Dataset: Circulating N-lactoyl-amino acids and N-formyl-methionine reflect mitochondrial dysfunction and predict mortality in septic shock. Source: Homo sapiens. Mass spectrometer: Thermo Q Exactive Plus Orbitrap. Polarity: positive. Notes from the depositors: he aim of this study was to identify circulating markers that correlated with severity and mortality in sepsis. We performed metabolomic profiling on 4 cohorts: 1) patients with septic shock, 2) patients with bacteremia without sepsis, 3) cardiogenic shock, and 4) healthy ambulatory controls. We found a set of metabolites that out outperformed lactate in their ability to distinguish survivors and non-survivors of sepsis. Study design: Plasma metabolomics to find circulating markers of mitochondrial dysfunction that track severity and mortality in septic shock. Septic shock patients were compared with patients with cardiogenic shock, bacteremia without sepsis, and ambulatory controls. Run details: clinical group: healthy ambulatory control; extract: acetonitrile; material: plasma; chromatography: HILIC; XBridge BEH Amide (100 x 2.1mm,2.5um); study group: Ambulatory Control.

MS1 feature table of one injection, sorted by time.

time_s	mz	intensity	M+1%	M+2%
221	150.055	1.0e5	-	-
221	876.070	9.3e4	58	-
221	271.227	9.0e4	-	-
221	311.548	8.5e4	-	-
221	90.055	8.1e4	-	-
221	207.113	7.6e4	-	-
221	365.551	6.5e4	-	-
221	95.024	6.0e4	-	-
221	392.050	6.0e4	-	-
221	254.102	5.9e4	-	-
221	420.550	5.7e4	-	-
221	310.550	5.6e4	-	-
221	112.087	5.1e4	-	-
221	558.050	4.8e4	-	-
221	443.057	4.7e4	-	-
221	71.060	4.6e4	-	-
221	713.565	4.5e4	-	-
222	147.076	1.4e6	7	-
222	448.050	1.3e6	-	-
222	499.056	1.2e6	-	-
222	393.050	1.0e6	-	-
222	391.053	1.0e6	-	-
222	136.076	9.6e5	-	-
222	501.053	8.8e5	-	-
222	497.059	8.5e5	-	-
222	266.116	7.9e5	-	-
222	285.047	7.7e5	-	-
222	442.059	6.6e5	-	-
222	707.076	6.2e5	8	-
222	395.047	5.6e5	-	-
222	450.047	5.3e5	-	-
222	553.058	4.8e5	-	-
222	552.059	4.8e5	-	-
222	389.056	4.7e5	-	-
222	283.050	4.6e5	-	-
222	503.050	4.4e5	-	-
222	554.056	4.4e5	50	35
222	716.061	4.3e5	-	-
222	721.055	4.1e5	-	-
222	83.060	3.6e5	-	-
222	171.076	3.5e5	-	-
222	495.062	3.1e5	-	-
222	551.061	3.0e5	-	-
222	79.228	2.8e5	-	-
222	128.045	2.4e5	-	-
222	101.071	2.3e5	-	-
222	339.048	2.3e5	-	-
222	605.062	2.3e5	41	104
222	79.006	2.3e5	-	-
222	310.176	2.1e5	-	-
222	79.450	2.1e5	-	-
222	219.113	2.0e5	-	-
222	658.066	2.0e5	-	-
222	99.055	1.9e5	-	-
222	232.044	1.8e5	-	-
222	447.051	1.7e5	-	-
222	289.041	1.6e5	-	-
222	662.060	1.5e5	-	-
222	874.074	1.5e5	-	-
222	656.069	1.4e5	-	-
222	505.047	1.4e5	-	-
222	609.055	1.4e5	-	-
222	873.075	1.3e5	-	-
222	872.076	1.3e5	-	-
222	603.064	1.3e5	52	-
222	452.045	1.2e5	-	-
222	341.044	1.2e5	-	-
222	220.097	1.2e5	-	-
222	337.051	1.2e5	-	-
222	378.176	1.2e5	-	-
222	78.784	1.1e5	-	-
222	79.672	1.1e5	-	-
222	419.551	9.7e4	-	-
222	723.052	9.2e4	-	-
222	145.032	9.1e4	-	-
222	549.064	8.4e4	-	-
222	417.555	8.4e4	-	-
222	234.040	8.2e4	-	-
222	664.057	8.0e4	-	-
222	253.216	7.4e4	-	-
222	449.047	6.6e4	-	-
222	113.107	6.3e4	-	-
222	194.070	5.7e4	-	-
222	140.046	5.5e4	-	-
222	200.080	5.2e4	-	-
222	173.092	4.8e4	-	-
223	342.044	1.2e6	-	-
223	177.043	1.0e6	-	-
223	179.041	9.6e5	-	-
223	74.096	9.1e5	6	-
223	127.050	6.8e5	8	-
223	287.044	5.6e5	-	-
223	114.055	4.4e5	-	-
223	550.062	2.8e5	-	-
223	344.041	2.4e5	-	-
223	302.123	2.3e5	-	-
223	456.332	2.1e5	-	-
223	634.143	2.0e5	-	-
223	397.044	1.6e5	-	-
223	301.118	1.5e5	-	-
223	251.103	1.5e5	-	-
223	167.107	1.4e5	-	-
223	192.065	1.3e5	-	-
223	137.071	1.2e5	-	-
223	224.092	1.2e5	-	-
223	118.050	1.0e5	-	-
223	168.033	9.7e4	-	-
223	180.065	9.1e4	-	-
223	292.158	8.7e4	-	-
223	185.117	8.6e4	-	-
223	280.049	7.8e4	-	-
223	131.082	7.7e4	-	-
223	128.107	7.5e4	-	-
223	312.547	7.0e4	-	-
223	71.037	6.0e4	-	-
223	198.043	5.9e4	-	-
223	394.047	5.0e4	-	-
223	712.567	4.5e4	-	-
223	109.040	4.5e4	-	-
224	123.055	1.2e6	7	-
224	144.066	1.0e6	11	-
224	237.087	6.6e5	-	-
224	188.128	5.3e5	-	-
224	105.034	4.9e5	-	-
224	190.107	4.2e5	-	-
224	141.066	3.7e5	-	-
224	204.087	3.4e5	-	-
224	142.123	3.0e5	-	-
224	76.039	2.9e5	-	-
224	206.085	2.9e5	-	-
224	236.095	2.9e5	-	-
224	155.056	2.8e5	-	-
224	146.081	2.6e5	-	-
224	160.097	2.5e5	-	-
224	153.041	2.4e5	-	-
224	198.062	2.2e5	-	-
224	186.076	2.2e5	-	-
224	238.107	2.2e5	-	-
224	172.097	2.2e5	-	-
224	257.102	2.2e5	-	-
224	157.061	1.9e5	-	-
224	151.039	1.7e5	-	-
224	96.068	1.7e5	-	-
224	272.185	1.7e5	-	-
224	209.081	1.6e5	-	-
224	126.022	1.5e5	-	-
224	155.045	1.5e5	-	-
224	217.107	1.5e5	-	-
224	138.055	1.4e5	-	-
224	153.091	1.3e5	-	-
224	206.102	1.3e5	-	-
224	108.081	1.3e5	-	-
224	203.049	1.3e5	-	-
224	166.086	1.3e5	-	-
224	126.055	1.2e5	-	-
224	137.060	1.2e5	-	-
224	100.039	1.0e5	-	-
224	222.097	9.5e4	-	-
224	174.076	9.5e4	-	-
224	113.071	8.9e4	-	-
224	135.080	8.8e4	-	-
224	226.071	8.2e4	-	-
224	145.061	7.8e4	-	-
224	154.050	7.6e4	-	-
224	93.065	7.3e4	-	-
224	195.102	6.2e4	-	-
224	218.139	5.6e4	-	-
224	173.081	5.4e4	-	-
224	81.034	5.3e4	-	-
224	141.055	5.3e4	-	-
224	154.061	5.0e4	-	-
224	121.101	5.0e4	-	-
224	149.096	4.9e4	-	-
224	156.102	4.7e4	-	-
224	390.139	4.6e4	-	-
224	183.069	4.5e4	-	-
226	125.071	1.2e6	-	-
226	187.071	6.4e5	-	-
226	97.076	4.3e5	-	-
226	255.098	3.0e5	-	-
226	170.970	2.6e5	-	-
226	170.058	2.1e5	-	-
226	648.159	2.0e5	-	-
226	204.123	1.8e5	-	-
226	160.060	1.7e5	-	-
226	140.082	1.4e5	-	-
226	190.144	1.1e5	-	-
226	361.166	9.6e4	-	-
226	95.060	9.6e4	-	-
226	230.102	8.5e4	-	-
226	394.172	7.2e4	-	-
226	109.101	6.7e4	-	-
226	228.929	5.0e4	-	-
227	271.092	1.2e6	12	-
227	175.071	6.4e5	9	-
227	102.066	2.3e5	-	-
227	259.165	1.4e5	-	-
227	202.107	1.3e5	-	-
227	288.134	9.9e4	-	-
227	131.058	9.6e4	-	-
